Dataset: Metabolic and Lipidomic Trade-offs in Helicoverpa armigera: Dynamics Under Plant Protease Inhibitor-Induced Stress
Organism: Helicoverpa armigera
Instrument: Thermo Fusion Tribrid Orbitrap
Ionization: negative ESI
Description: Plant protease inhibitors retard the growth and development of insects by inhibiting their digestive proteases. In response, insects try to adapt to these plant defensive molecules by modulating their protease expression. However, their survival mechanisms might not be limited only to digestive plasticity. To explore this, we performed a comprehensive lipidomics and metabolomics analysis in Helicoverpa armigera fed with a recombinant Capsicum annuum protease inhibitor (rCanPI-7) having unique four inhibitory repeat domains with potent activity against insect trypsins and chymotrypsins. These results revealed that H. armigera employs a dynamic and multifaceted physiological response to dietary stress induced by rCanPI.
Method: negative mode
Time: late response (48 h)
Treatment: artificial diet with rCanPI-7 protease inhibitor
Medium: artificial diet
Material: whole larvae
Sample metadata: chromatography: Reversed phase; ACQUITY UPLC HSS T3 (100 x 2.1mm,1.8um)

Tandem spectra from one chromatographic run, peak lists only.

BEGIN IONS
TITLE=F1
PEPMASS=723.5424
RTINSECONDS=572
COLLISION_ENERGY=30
441.2852 100
459.2968 82
148.8353 46
723.5414 32
439.2696 27
297.2439 26
148.8262 25
148.8438 21
148.8172 21
457.2824 18
277.2173 16
148.8521 15
148.8608 15
148.8093 14
295.2278 12
493.9633 11
281.2484 11
672.9969 9
354.2213 9
128.8696 8
END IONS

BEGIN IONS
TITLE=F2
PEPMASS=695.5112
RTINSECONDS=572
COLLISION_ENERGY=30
281.2486 100
311.2228 29
392.7573 9
109.8921 8
116.1512 8
210.2302 8
145.0225 7
83.9824 7
END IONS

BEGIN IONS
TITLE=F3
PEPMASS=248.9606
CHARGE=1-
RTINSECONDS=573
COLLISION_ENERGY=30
112.9855 100
173.4868 17
196.9140 3
123.5220 3
209.5302 3
78.5041 2
81.1328 2
153.4084 2
83.0020 2
END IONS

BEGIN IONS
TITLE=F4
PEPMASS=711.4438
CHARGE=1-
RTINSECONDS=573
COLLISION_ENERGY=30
295.2281 100
279.2330 70
112.9855 66
597.4512 41
575.4692 36
277.2171 23
313.2391 17
278.2203 12
286.3085 12
510.3357 11
96.0925 11
468.8950 10
152.0889 10
193.0683 10
137.0053 8
END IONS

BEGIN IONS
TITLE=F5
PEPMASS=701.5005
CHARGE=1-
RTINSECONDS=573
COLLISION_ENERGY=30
151.0400 100
255.2331 42
445.2607 20
102.9567 12
293.2122 11
655.4196 8
286.0662 7
397.8389 7
461.7438 7
633.4871 7
634.1586 7
598.3483 7
562.4045 7
662.5980 7
101.0218 7
166.9532 6
452.4913 6
325.7982 6
104.0069 6
END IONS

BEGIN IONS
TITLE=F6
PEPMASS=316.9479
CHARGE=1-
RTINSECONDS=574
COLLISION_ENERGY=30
112.9855 100
173.4904 2
END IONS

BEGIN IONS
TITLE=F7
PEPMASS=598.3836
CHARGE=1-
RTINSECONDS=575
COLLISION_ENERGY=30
195.0299 100
598.3835 87
196.0334 43
420.3573 13
179.0351 10
419.3532 9
79.8853 8
82.8839 7
134.1615 7
84.9913 7
END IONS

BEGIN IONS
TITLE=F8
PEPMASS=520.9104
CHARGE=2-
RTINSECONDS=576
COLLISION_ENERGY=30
112.9855 100
248.9606 58
180.9731 38
173.4839 10
316.9481 6
173.4932 5
599.7165 2
502.8655 2
803.1375 2
674.2430 2
679.9476 2
80.1492 2
326.5315 1
80.0692 1
159.8430 1
92.2664 1
81.1106 1
END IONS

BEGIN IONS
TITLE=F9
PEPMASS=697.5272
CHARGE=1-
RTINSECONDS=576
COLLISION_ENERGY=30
281.2500 100
661.5145 66
629.4697 64
493.3359 54
441.2865 51
459.2986 40
247.2198 39
254.1152 35
131.0202 31
123.9019 31
106.0335 28
114.0892 28
112.9263 28
END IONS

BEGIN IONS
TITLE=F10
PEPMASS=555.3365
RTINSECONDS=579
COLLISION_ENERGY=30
555.3359 100
339.3269 46
79.9240 4
297.3328 4
263.1379 3
END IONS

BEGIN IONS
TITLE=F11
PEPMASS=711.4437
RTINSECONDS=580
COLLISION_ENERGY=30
277.2174 100
278.2206 75
112.9855 42
279.2327 41
253.2176 36
295.2282 35
254.2210 31
597.4485 30
281.2486 12
280.2368 10
251.2021 9
293.2124 9
409.8882 8
252.2058 7
575.4697 6
575.5456 6
394.7889 6
179.8462 6
106.9989 5
END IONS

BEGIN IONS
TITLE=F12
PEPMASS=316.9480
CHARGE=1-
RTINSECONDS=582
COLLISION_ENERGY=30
112.9855 100
END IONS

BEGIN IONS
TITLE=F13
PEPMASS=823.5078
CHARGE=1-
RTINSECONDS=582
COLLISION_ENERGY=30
687.5322 100
277.2178 5
145.0619 5
127.0510 5
281.2488 5
669.5195 4
279.2336 4
278.2215 3
405.2777 3
490.3651 2
92.9606 2
146.0838 2
150.1533 2
132.0609 2
END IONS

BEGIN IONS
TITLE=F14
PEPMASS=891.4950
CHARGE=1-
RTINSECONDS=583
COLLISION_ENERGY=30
687.5322 100
687.5953 6
145.0616 6
409.8230 6
80.8733 5
550.4094 5
383.8862 5
768.8638 4
807.9185 4
96.9545 3
108.9934 3
END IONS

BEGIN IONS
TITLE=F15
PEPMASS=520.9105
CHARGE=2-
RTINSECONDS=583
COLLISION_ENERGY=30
112.9855 100
248.9604 59
180.9730 35
173.4883 16
316.9474 6
840.1519 2
946.2437 2
245.9950 2
76.0305 2
658.2956 2
95.3902 2
780.3913 2
122.7355 2
278.1779 2
429.5659 2
80.0196 2
120.9799 2
77.0965 2
168.7302 2
92.4724 2
469.2160 2
79.2583 2
102.2313 2
103.2708 2
END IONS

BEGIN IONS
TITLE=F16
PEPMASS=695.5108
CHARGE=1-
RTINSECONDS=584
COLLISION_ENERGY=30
281.2489 100
608.9317 45
283.0514 44
97.9292 43
595.6873 43
209.2502 43
438.9018 42
END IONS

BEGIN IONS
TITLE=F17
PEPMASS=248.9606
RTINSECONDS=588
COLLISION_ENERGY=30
112.9855 100
173.4856 31
173.4945 10
230.6732 4
183.2749 4
77.2727 4
109.8191 4
201.1534 4
END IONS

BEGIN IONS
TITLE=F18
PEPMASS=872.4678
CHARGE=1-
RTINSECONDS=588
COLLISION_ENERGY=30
277.2174 100
279.2330 70
736.4933 22
476.2772 5
474.2627 3
112.9852 3
140.0115 3
196.0379 2
456.2542 1
78.9587 1
END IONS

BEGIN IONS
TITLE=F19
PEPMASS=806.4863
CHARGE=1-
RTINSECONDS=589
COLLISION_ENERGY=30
277.2172 100
278.2208 82
280.2364 76
279.2329 49
281.2392 25
279.2209 15
406.4082 8
738.4993 7
383.0833 7
109.8834 7
196.0379 7
524.1446 6
538.4604 6
289.8917 6
203.9804 6
426.9371 6
96.0963 6
338.8418 5
END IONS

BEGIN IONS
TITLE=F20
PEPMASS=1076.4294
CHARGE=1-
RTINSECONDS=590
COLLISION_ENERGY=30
277.2173 100
736.4935 79
112.9851 74
279.2330 69
933.5213 29
512.5606 26
639.9033 25
508.1523 24
148.1135 24
96.0181 22
406.7556 21
104.8841 20
329.0352 20
101.9474 19
END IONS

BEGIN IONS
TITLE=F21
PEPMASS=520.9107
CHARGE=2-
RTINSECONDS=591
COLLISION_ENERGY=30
173.4890 100
112.9855 60
248.9603 28
180.9724 22
282.2513 12
406.0285 12
727.2428 12
855.4041 12
899.5643 11
548.0972 11
139.6443 11
495.6933 10
543.0102 10
150.1322 10
534.6378 10
106.0377 10
83.4900 10
202.2433 10
125.8200 10
100.5307 9
END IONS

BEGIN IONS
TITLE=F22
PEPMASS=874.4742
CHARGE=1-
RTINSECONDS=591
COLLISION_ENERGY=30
277.2177 100
278.2209 96
280.2371 64
409.8001 40
279.2341 38
529.7268 26
605.6036 25
449.0036 25
489.2945 23
114.9940 22
87.9436 22
118.8402 21
242.0392 21
END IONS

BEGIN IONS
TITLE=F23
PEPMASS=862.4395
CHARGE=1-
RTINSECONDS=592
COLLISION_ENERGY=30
277.2177 100
279.2332 84
736.4930 28
739.0360 21
239.7294 20
278.0146 20
126.8779 19
123.0323 18
277.0521 18
379.3979 18
195.8497 17
END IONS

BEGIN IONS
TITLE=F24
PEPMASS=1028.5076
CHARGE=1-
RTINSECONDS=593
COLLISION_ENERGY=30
112.9855 100
180.9729 11
430.3217 5
1011.0945 5
399.8908 4
225.2536 4
501.1359 4
246.1308 4
189.7970 4
106.9239 4
157.8527 4
239.7773 3
END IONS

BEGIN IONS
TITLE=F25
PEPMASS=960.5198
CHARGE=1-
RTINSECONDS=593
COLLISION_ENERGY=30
112.9855 100
180.9730 3
279.2332 3
277.2175 2
160.1467 2
523.7401 2
257.7985 2
577.6035 2
372.9427 2
515.1781 2
407.1960 2
703.7310 2
276.0600 2
100.8567 2
253.7403 2
END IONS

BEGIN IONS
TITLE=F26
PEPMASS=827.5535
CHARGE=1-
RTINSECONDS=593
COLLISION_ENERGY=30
280.2370 100
278.2208 95
277.2174 68
279.2357 66
281.2392 47
279.2219 16
767.5333 14
282.2420 12
224.0699 6
251.9590 5
406.7390 5
446.6742 5
251.2414 5
686.4203 5
245.2686 4
END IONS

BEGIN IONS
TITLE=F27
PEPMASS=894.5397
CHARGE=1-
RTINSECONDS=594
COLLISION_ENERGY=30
112.9855 100
210.8794 10
853.7789 10
180.8852 10
113.9885 9
319.3786 8
159.0646 8
385.6828 8
413.6591 8
551.0378 8
77.9178 7
END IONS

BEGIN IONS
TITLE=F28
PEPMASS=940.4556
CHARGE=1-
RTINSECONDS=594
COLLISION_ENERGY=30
277.2173 100
279.2331 68
736.4921 29
112.9852 19
561.6358 9
873.4050 9
406.6899 9
848.5172 9
757.9499 8
731.7039 8
178.0747 8
476.2795 8
772.5982 8
783.6907 8
227.7749 8
447.7457 8
211.0442 7
313.7979 7
367.8277 7
264.2720 7
358.9275 7
END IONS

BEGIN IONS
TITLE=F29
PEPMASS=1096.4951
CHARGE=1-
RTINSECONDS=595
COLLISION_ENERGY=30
112.9854 100
180.9726 18
248.9605 15
397.1438 10
712.0303 10
1037.6188 10
90.9165 10
323.2849 9
170.8643 9
80.9899 8
152.0439 8
END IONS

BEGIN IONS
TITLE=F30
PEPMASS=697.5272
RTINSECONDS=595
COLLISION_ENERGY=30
459.2957 100
281.2494 89
504.1301 86
697.5285 81
654.2684 80
116.8497 78
344.3867 76
469.5278 75
199.7898 74
END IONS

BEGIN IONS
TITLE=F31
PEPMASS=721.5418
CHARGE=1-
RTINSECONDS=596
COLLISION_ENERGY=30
661.5202 100
168.0430 20
660.5184 8
659.5148 5
78.9591 5
169.0462 3
661.5873 2
170.0473 2
174.1154 1
99.8690 1
END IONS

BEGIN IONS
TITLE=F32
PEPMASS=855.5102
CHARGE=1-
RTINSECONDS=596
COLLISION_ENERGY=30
112.9855 100
659.5137 22
734.4884 6
596.7614 6
359.7797 6
267.0702 5
458.2709 5
631.8205 5
299.1797 5
291.0555 5
END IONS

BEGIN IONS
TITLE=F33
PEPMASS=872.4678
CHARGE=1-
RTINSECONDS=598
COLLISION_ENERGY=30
277.2174 100
279.2330 70
736.4922 25
112.9851 5
833.5196 4
180.0013 3
349.3157 3
184.0932 3
90.8827 3
821.1342 3
554.5606 3
687.3354 3
480.9396 3
406.1925 3
END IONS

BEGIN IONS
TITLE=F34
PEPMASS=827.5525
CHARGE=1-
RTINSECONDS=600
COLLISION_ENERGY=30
278.2209 100
280.2370 87
277.2173 74
279.2330 66
281.2392 42
279.2214 23
767.5343 11
282.2419 7
139.0962 6
415.4161 6
407.4408 5
297.3168 5
610.5681 5
219.0892 5
407.0900 5
717.6852 5
466.6566 5
259.8834 5
83.9782 5
272.7780 5
278.3212 4
108.9824 4
END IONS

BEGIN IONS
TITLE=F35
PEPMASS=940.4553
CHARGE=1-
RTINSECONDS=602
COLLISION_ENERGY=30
277.2171 100
148.8307 68
279.2331 60
148.8430 32
148.8376 29
736.4910 28
148.8193 28
148.8490 26
148.8248 25
148.8134 23
112.9853 21
148.8077 18
123.9867 16
420.4825 16
770.4003 16
162.9769 15
105.8818 15
115.1126 14
80.0810 13
END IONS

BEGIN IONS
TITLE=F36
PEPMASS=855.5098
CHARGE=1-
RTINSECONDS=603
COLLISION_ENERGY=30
112.9855 100
659.5134 23
407.6680 6
457.1976 5
312.1052 5
750.8693 5
468.8038 5
402.1446 4
97.8782 4
403.2175 4
92.9968 4
186.1725 4
180.9730 4
85.8712 4
144.0611 4
END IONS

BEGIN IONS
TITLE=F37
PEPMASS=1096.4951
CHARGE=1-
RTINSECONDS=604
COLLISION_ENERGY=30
112.9855 100
180.9727 24
248.9605 16
166.0396 11
478.5264 11
217.7842 10
344.3318 10
167.0291 10
220.1373 9
END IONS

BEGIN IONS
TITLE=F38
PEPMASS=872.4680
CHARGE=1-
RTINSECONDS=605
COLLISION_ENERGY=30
277.2173 100
279.2332 85
736.4938 24
476.2798 11
619.5140 8
410.0483 7
681.1187 7
368.1301 7
722.2423 7
81.8702 6
215.9075 6
END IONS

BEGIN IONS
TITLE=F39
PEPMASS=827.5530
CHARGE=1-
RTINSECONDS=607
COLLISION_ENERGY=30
280.2371 100
279.2350 91
278.2205 77
277.2174 60
281.2394 46
112.9854 25
406.9358 13
278.2645 12
401.9950 12
551.5097 11
262.0876 11
425.0520 11
407.9170 11
475.7894 10
148.0012 10
460.4380 10
END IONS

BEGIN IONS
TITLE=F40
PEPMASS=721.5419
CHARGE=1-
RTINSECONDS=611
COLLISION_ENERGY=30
661.5204 100
168.0431 26
660.5169 12
671.5161 9
78.9587 7
427.3285 4
146.8849 4
75.0855 4
86.0286 4
159.1144 4
75.9940 3
END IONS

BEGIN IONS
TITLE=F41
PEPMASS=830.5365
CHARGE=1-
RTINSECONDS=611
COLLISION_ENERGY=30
112.9855 100
148.8371 40
279.2330 40
702.5270 40
148.8274 36
148.8459 28
148.8184 25
148.8549 16
148.8100 14
399.6945 13
473.8740 12
283.2633 12
464.8393 11
117.0732 11
539.5439 11
251.0573 11
407.7541 11
112.0054 11
317.7462 10
527.9059 10
135.0746 10
262.1124 10
165.0173 9
391.8127 9
END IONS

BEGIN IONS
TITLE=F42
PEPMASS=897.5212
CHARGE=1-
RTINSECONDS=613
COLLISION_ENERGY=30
112.9855 100
701.5258 21
279.2333 10
168.0432 9
281.0128 9
825.1014 9
351.3416 9
774.5482 9
544.6789 8
630.9516 8
467.5430 8
629.5939 8
191.9739 8
380.4622 7
END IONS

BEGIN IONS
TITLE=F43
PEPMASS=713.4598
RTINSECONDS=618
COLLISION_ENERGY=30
279.2330 100
280.2365 87
277.2174 81
253.2173 67
278.2209 65
254.2208 43
645.4995 31
255.2331 30
256.2367 21
112.9855 19
281.2485 18
140.0117 16
295.2279 15
599.4661 11
577.4844 8
196.0377 8
282.2519 4
313.2388 3
451.2645 3
78.9588 3
450.2622 2
304.8534 2
142.0348 2
433.2570 2
604.4030 2
491.9068 2
466.0735 2
123.8501 2
END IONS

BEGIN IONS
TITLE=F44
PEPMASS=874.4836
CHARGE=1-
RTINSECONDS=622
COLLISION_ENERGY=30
279.2331 100
738.5084 14
476.2784 5
112.9856 1
END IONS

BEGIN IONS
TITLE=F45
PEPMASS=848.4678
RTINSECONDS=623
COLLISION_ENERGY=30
277.2174 100
255.2332 34
712.4940 25
279.2328 9
452.2780 7
280.2369 4
610.9131 4
112.9857 4
241.0112 4
80.0488 4
78.9588 4
456.1031 4
367.7493 4
386.4117 3
270.2519 3
END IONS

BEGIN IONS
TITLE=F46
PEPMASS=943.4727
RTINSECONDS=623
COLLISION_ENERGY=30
279.2327 100
280.2365 75
739.5165 41
112.9855 20
407.9745 20
457.3484 17
464.1982 15
247.9827 14
305.0206 13
END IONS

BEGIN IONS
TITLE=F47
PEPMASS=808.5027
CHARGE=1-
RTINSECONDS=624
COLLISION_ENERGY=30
280.2365 100
279.2331 96
281.2394 43
740.5169 11
477.2836 4
140.0118 3
277.2178 3
478.2851 3
152.9954 2
173.9072 2
230.0924 2
267.0650 2
273.9893 2
248.8624 2
END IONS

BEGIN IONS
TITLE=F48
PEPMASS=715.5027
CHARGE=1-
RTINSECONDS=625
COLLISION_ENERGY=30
278.2208 100
279.2232 81
277.2173 68
256.2362 42
255.2332 34
280.2255 23
257.2394 21
258.2415 9
715.4963 6
238.0882 5
196.0387 4
140.0119 4
454.2847 4
575.9738 4
297.0421 4
501.2375 3
147.8427 3
END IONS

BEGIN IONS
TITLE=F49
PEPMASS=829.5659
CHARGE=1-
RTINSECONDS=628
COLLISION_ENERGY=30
280.2364 100
279.2331 74
281.2394 54
282.2420 13
769.5491 10
506.3161 3
168.0432 2
507.3185 2
505.3138 2
224.0689 1
768.5469 1
504.3103 1
END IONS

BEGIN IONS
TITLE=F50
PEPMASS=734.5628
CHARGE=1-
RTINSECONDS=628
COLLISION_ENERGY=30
674.5326 100
168.0430 19
673.5297 7
78.9586 3
674.5995 3
169.0464 2
674.4633 2
364.2094 1
183.9519 1
421.1849 1
114.9925 1
END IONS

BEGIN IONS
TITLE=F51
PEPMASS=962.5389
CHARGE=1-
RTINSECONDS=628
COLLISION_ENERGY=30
112.9855 100
406.8162 8
165.9662 5
911.4965 5
548.4771 5
348.7600 4
584.3610 4
END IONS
